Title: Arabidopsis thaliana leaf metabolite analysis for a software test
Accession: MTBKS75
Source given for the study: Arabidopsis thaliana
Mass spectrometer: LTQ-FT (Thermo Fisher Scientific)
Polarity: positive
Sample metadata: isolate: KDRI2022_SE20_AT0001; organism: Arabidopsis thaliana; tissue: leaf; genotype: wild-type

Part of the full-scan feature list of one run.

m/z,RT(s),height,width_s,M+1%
972.531,2149,1.5e4,13,-
266.233,2151,6.8e4,58,-
663.362,2153,2.1e4,11,-
1014.494,2153,1.2e4,29,-
698.398,2156,5.2e4,13,50
789.443,2156,4.0e4,13,-
421.247,2156,3.3e4,13,39
703.353,2156,2.5e4,13,-
432.204,2156,2.4e4,9,-
421.233,2156,2.2e4,9,-
998.543,2156,2.2e4,29,-
421.241,2156,2.0e4,9,65
663.399,2156,1.8e4,9,-
423.725,2156,1.7e4,11,-
412.720,2156,1.6e4,9,-
645.400,2156,1.6e4,9,-
807.435,2156,1.3e4,11,-
842.514,2158,9.1e4,13,50
432.209,2158,7.8e4,15,40
807.454,2158,5.6e4,13,40
773.448,2158,3.0e4,13,-
856.524,2158,2.7e4,43,53
249.206,2158,2.4e4,29,-
856.495,2158,2.1e4,22,42
803.495,2158,1.7e4,36,-
706.425,2158,1.7e4,16,-
412.739,2158,1.5e4,11,-
822.509,2158,1.5e4,32,-
1066.610,2158,1.4e4,15,-
1124.599,2158,1.3e4,43,-
857.547,2160,6.4e4,30,-
840.520,2160,3.0e4,28,-
861.498,2162,4.7e4,36,52
904.528,2162,4.0e4,12,46
909.485,2162,1.3e4,12,-
897.486,2165,3.4e4,16,42
858.486,2165,3.1e4,27,-
934.540,2165,2.4e4,12,-
470.357,2165,1.9e4,93,-
573.379,2165,1.4e4,11,-
919.447,2167,9.7e4,14,45
468.220,2167,8.6e4,16,50
1014.567,2167,8.1e4,14,56
457.258,2167,5.7e4,14,43
919.408,2167,5.6e4,14,51
457.241,2167,4.6e4,14,39
824.480,2167,3.7e4,14,-
873.440,2167,3.6e4,14,47
439.739,2167,3.5e4,14,51
377.042,2167,3.4e4,34,-
457.232,2167,2.4e4,14,-
810.501,2167,2.4e4,11,-
457.264,2167,2.3e4,11,-
1019.521,2167,2.3e4,11,-
665.390,2167,1.5e4,12,-
997.539,2169,4.3e4,14,-
457.252,2169,2.9e4,11,-
717.407,2169,2.7e4,14,-
439.724,2169,2.2e4,11,41
725.412,2169,2.2e4,30,-
919.496,2169,2.1e4,16,-
540.612,2169,1.7e4,23,-
825.500,2169,1.6e4,23,-
439.745,2169,1.4e4,9,-
847.482,2169,1.3e4,18,-
839.517,2172,6.6e4,28,-
821.506,2172,3.8e4,25,-
858.549,2172,1.7e4,28,-
1013.544,2174,2.3e4,12,98
981.544,2174,2.0e4,29,52
705.422,2174,1.8e4,14,-
839.497,2174,1.5e4,32,-
1013.570,2176,6.7e4,12,-
1035.552,2176,5.9e4,12,54
1030.569,2176,3.2e4,12,58
772.448,2176,2.7e4,25,-
998.571,2176,2.2e4,14,-
842.530,2176,2.2e4,30,51
637.359,2176,2.1e4,18,-
1035.525,2176,1.7e4,27,-
609.294,2176,1.2e4,50,-
972.555,2179,6.4e4,12,45
389.230,2179,4.1e4,9,-
384.275,2179,4.0e4,9,-
955.529,2179,3.7e4,7,61
367.248,2179,2.2e4,9,-
977.508,2179,1.9e4,9,-
972.531,2179,1.7e4,12,-
705.385,2181,9.5e4,14,43
745.378,2181,8.5e4,14,32
740.407,2181,3.2e4,11,34
424.210,2181,2.5e4,7,-
723.396,2181,1.8e4,18,57
810.397,2181,1.2e4,111,-
809.451,2183,8.2e4,11,44
791.458,2183,6.0e4,11,38
831.434,2183,5.6e4,11,43
647.416,2183,3.7e4,9,-
773.448,2183,3.1e4,11,62
413.235,2183,2.5e4,9,-
862.517,2183,1.8e4,16,-
424.212,2185,3.6e4,7,-
1065.607,2188,3.7e4,11,-
758.433,2188,3.7e4,11,37
1064.573,2188,2.2e4,20,81
540.613,2188,1.8e4,36,-
1018.597,2188,1.6e4,9,-
811.920,2188,1.3e4,31,-
235.177,2190,3.0e4,76,-
681.385,2190,2.3e4,11,-
376.028,2190,2.0e4,99,-
271.188,2190,1.7e4,20,-
703.332,2190,1.6e4,11,48
1120.732,2190,1.4e4,31,-
188.019,2190,1.2e4,27,-
698.398,2192,8.0e4,13,42
1013.570,2192,5.7e4,11,69
1035.552,2192,5.6e4,11,53
703.353,2192,4.5e4,13,38
663.362,2192,2.6e4,13,46
983.560,2192,2.5e4,25,57
1013.545,2192,2.2e4,11,55
1031.573,2192,2.2e4,9,-
1030.523,2192,1.8e4,11,62
349.207,2192,1.2e4,13,-
249.206,2194,2.1e4,108,-
703.383,2194,1.4e4,13,-
888.533,2196,1.7e4,18,-
1034.591,2196,1.4e4,43,-
925.457,2203,2.4e4,9,-
920.462,2203,2.3e4,11,-
925.419,2203,1.8e4,9,-
271.188,2203,1.8e4,19,-
925.479,2205,8.5e4,11,52
266.233,2205,6.1e4,23,-
920.501,2205,4.2e4,11,54
701.375,2205,2.1e4,11,-
810.918,2208,6.3e4,62,-
236.184,2208,4.4e4,60,-
478.293,2208,3.5e4,7,-
879.474,2208,2.0e4,14,-
855.512,2210,6.2e4,12,45
877.494,2210,5.3e4,14,55
707.401,2210,2.8e4,21,42
874.519,2210,2.6e4,19,-
665.390,2210,2.3e4,14,-
540.947,2210,1.6e4,25,-
867.512,2212,9.3e4,12,47
1029.539,2212,8.2e4,14,59
1046.514,2212,6.4e4,10,59
1051.521,2212,5.3e4,10,58
534.259,2212,4.4e4,10,59
747.394,2212,4.3e4,21,57
705.459,2212,4.1e4,12,56
916.529,2212,3.9e4,12,-
1014.566,2212,3.6e4,14,74
1029.490,2212,3.5e4,12,57
1051.469,2212,3.0e4,16,49
867.492,2212,2.3e4,10,-
872.519,2212,2.0e4,21,64
855.493,2212,1.7e4,16,-
863.442,2212,1.4e4,47,-
997.540,2215,4.8e4,12,55
758.434,2215,4.2e4,19,43
1046.628,2215,1.6e4,23,-
859.491,2215,1.5e4,47,-
742.438,2217,6.0e4,19,45
412.732,2217,4.9e4,11,68
968.523,2217,2.1e4,21,54
1062.587,2217,1.5e4,25,-
684.396,2220,8.4e4,11,35
649.360,2220,5.3e4,11,-
844.941,2220,4.0e4,11,63
689.352,2220,3.5e4,14,-
423.725,2220,2.2e4,16,-
432.204,2220,1.9e4,11,-
848.476,2220,1.6e4,14,-
843.538,2220,1.6e4,16,-
789.443,2222,5.4e4,14,47
421.247,2222,4.6e4,14,-
1433.737,2222,3.8e4,9,-
421.232,2222,3.8e4,9,-
412.720,2222,3.4e4,11,-
412.739,2222,3.0e4,19,-
663.399,2222,2.5e4,11,-
773.449,2222,2.5e4,16,-
807.436,2222,2.0e4,23,70
421.224,2222,2.0e4,9,-
858.511,2222,1.7e4,19,-
645.401,2224,3.1e4,11,-
900.967,2224,2.8e4,9,-
867.512,2229,7.1e4,10,44
775.447,2229,5.5e4,14,42
858.486,2229,4.7e4,22,-
1048.600,2229,4.0e4,14,-
477.255,2229,3.9e4,12,45
613.400,2229,3.6e4,12,-
1046.514,2229,3.3e4,14,-
468.760,2229,3.2e4,10,-
1029.491,2229,3.1e4,12,65
468.743,2229,2.7e4,12,-
477.281,2229,1.4e4,12,-
959.477,2231,9.8e4,12,48
488.236,2231,6.3e4,14,-
959.434,2231,6.0e4,12,56
937.414,2231,2.4e4,12,-
637.360,2231,2.1e4,12,-
845.513,2231,2.0e4,12,-
827.485,2231,1.9e4,9,-
775.484,2231,1.9e4,10,-
477.244,2231,1.8e4,10,-
897.486,2234,5.1e4,9,65
275.201,2234,4.1e4,12,-
844.512,2234,2.0e4,14,-
969.526,2234,1.2e4,24,-
932.501,2236,4.8e4,9,56
879.475,2236,4.7e4,12,-
825.499,2238,2.1e4,9,-
378.025,2238,1.5e4,45,-
1018.598,2241,9.5e4,10,59
380.033,2241,5.9e4,177,-
1023.552,2241,3.8e4,7,55
1018.571,2241,2.8e4,10,-
1018.524,2241,1.8e4,7,-
610.274,2241,1.4e4,38,-
540.946,2241,1.4e4,12,-
983.535,2243,3.7e4,38,67
377.042,2243,3.5e4,44,-
858.524,2243,2.9e4,26,-
873.441,2243,2.6e4,15,34
863.479,2243,2.6e4,12,54
821.506,2243,2.0e4,12,-
470.358,2243,1.8e4,45,-
984.495,2243,1.4e4,26,-
655.391,2246,8.4e4,12,39
677.373,2246,5.7e4,12,34
672.404,2246,2.8e4,12,37
655.379,2246,2.3e4,10,-
637.381,2246,1.6e4,14,-
224.186,2246,1.5e4,17,-
705.383,2248,1.8e4,26,51
266.233,2253,5.6e4,9,14
888.534,2253,2.8e4,17,-
700.428,2253,2.4e4,26,-
946.540,2253,1.6e4,9,-
966.553,2255,8.4e4,26,39
1000.515,2255,7.2e4,26,59
867.476,2255,6.5e4,12,42
1118.725,2255,5.6e4,189,74
1005.517,2255,5.2e4,26,61
540.613,2255,2.7e4,69,-
1005.470,2255,2.4e4,26,56
983.491,2255,2.4e4,24,-
965.484,2255,2.4e4,26,-
705.422,2255,1.3e4,12,-
867.456,2255,1.3e4,19,-
645.400,2257,3.1e4,16,-
423.204,2257,1.6e4,14,-
824.462,2260,6.4e4,12,-
829.418,2260,2.9e4,17,-
807.436,2260,2.1e4,12,63
738.419,2260,1.8e4,16,-
926.512,2260,1.6e4,23,-
738.435,2262,5.5e4,16,44
520.340,2262,4.1e4,9,-
809.470,2262,2.5e4,29,-
829.515,2262,1.9e4,16,-
833.467,2262,1.4e4,30,-
540.947,2262,1.3e4,23,-
879.453,2265,3.3e4,14,50
816.475,2265,3.2e4,14,-
874.498,2265,2.6e4,21,46
821.431,2265,2.0e4,12,-
874.463,2265,1.8e4,16,-
879.473,2267,9.2e4,16,59
965.525,2267,4.2e4,28,62
511.256,2267,3.6e4,33,54
966.486,2267,1.6e4,31,-
890.512,2269,1.9e4,36,42
853.459,2269,1.8e4,28,-
378.025,2269,1.5e4,36,-
266.233,2271,5.0e4,125,-
914.512,2271,4.9e4,14,47
379.039,2271,2.7e4,49,-
890.548,2271,1.2e4,9,-
1064.603,2274,6.8e4,13,57
828.512,2274,3.6e4,13,-
1064.573,2274,1.8e4,11,86
236.184,2276,4.3e4,67,-
932.560,2276,3.8e4,11,-
377.308,2276,2.5e4,13,-
1069.558,2276,2.3e4,16,-
381.259,2276,2.2e4,18,-
338.239,2276,1.4e4,27,-
811.486,2276,1.3e4,9,-
609.294,2276,1.2e4,45,-
420.332,2278,2.2e4,18,-
545.348,2280,8.2e4,11,-
689.377,2280,6.9e4,11,-
729.368,2280,6.7e4,13,50
707.387,2280,6.6e4,11,40
808.485,2280,4.9e4,13,60
362.215,2280,4.0e4,9,-
823.468,2280,3.5e4,9,-
813.441,2280,2.3e4,15,-
376.295,2280,2.3e4,9,-
793.475,2280,2.1e4,18,-
376.311,2280,1.5e4,11,-
840.493,2282,8.7e4,11,41
791.458,2282,8.5e4,11,49
810.502,2282,4.7e4,15,49
840.461,2282,4.4e4,11,-
773.448,2282,4.0e4,13,-
845.448,2282,3.4e4,11,65
377.042,2282,2.8e4,22,-
815.457,2282,2.8e4,13,36
1142.605,2282,1.7e4,18,60
805.474,2282,1.6e4,11,-
545.340,2282,1.4e4,13,-
661.432,2282,1.2e4,13,-
946.540,2287,9.5e4,14,52
826.496,2287,6.9e4,11,46
951.495,2287,4.4e4,14,-
911.502,2287,4.3e4,16,65
946.516,2287,3.4e4,14,56
1032.578,2287,2.7e4,18,65
1037.531,2287,1.8e4,9,-
946.475,2287,1.6e4,11,-
749.448,2287,1.6e4,11,-
332.272,2289,3.9e4,14,-
809.470,2289,3.5e4,14,48
951.471,2289,1.3e4,18,-
1067.579,2289,1.2e4,24,-
859.483,2291,9.0e4,14,-
337.235,2291,6.8e4,11,-
854.508,2291,6.0e4,9,-
837.483,2291,3.5e4,14,-
854.475,2291,3.1e4,9,-
856.534,2291,2.8e4,24,-
837.450,2291,2.2e4,9,49
844.488,2291,2.1e4,11,-
801.479,2291,1.7e4,13,-
360.311,2291,1.5e4,16,-
1124.595,2291,1.3e4,55,-
854.551,2291,1.2e4,9,-
844.507,2294,9.0e4,13,45
827.480,2294,6.7e4,11,41
849.462,2294,3.2e4,13,-
1061.564,2294,2.3e4,7,-
1030.597,2294,1.7e4,24,-
827.463,2294,1.5e4,15,-
874.518,2296,7.9e4,13,57
879.474,2296,4.7e4,13,-
1077.562,2296,4.4e4,11,-
420.332,2296,2.9e4,11,-
874.498,2296,2.3e4,19,-
404.337,2296,2.2e4,22,-
735.393,2296,1.9e4,9,-
857.491,2296,1.9e4,11,-
981.544,2296,1.8e4,22,-
879.453,2296,1.7e4,11,-
827.427,2296,1.2e4,26,-
1016.555,2298,8.5e4,19,51
1021.537,2298,6.4e4,26,46
381.262,2298,6.3e4,15,-
376.302,2298,6.2e4,15,-
532.349,2298,5.8e4,15,36
1016.508,2298,3.7e4,35,50
1060.535,2298,3.0e4,11,-
874.464,2298,1.4e4,15,-
999.483,2298,1.2e4,26,-
999.555,2300,9.2e4,15,-
729.368,2300,8.6e4,15,60
362.215,2300,4.2e4,10,43
999.529,2300,2.6e4,15,-
373.178,2300,2.5e4,8,-
344.696,2300,2.5e4,10,-
527.337,2300,2.4e4,10,-
497.311,2300,1.9e4,8,-
362.204,2300,1.4e4,10,-
789.441,2300,1.2e4,20,-
1062.623,2302,4.3e4,13,54
1048.608,2302,3.6e4,15,-
1031.582,2302,2.4e4,20,-
745.357,2302,1.5e4,8,-
726.507,2302,1.4e4,13,-
858.523,2304,4.4e4,15,38
377.042,2304,3.5e4,16,-
827.444,2304,3.2e4,15,48
859.463,2304,2.0e4,11,50
838.486,2304,1.9e4,26,-
863.479,2304,1.9e4,11,-
926.514,2304,1.8e4,22,-
819.490,2304,1.7e4,39,-
968.535,2304,1.4e4,6,-
982.547,2304,1.3e4,17,-
828.493,2304,1.2e4,16,-
855.480,2304,1.2e4,26,-
828.512,2306,6.2e4,11,30
1046.592,2306,5.5e4,25,55
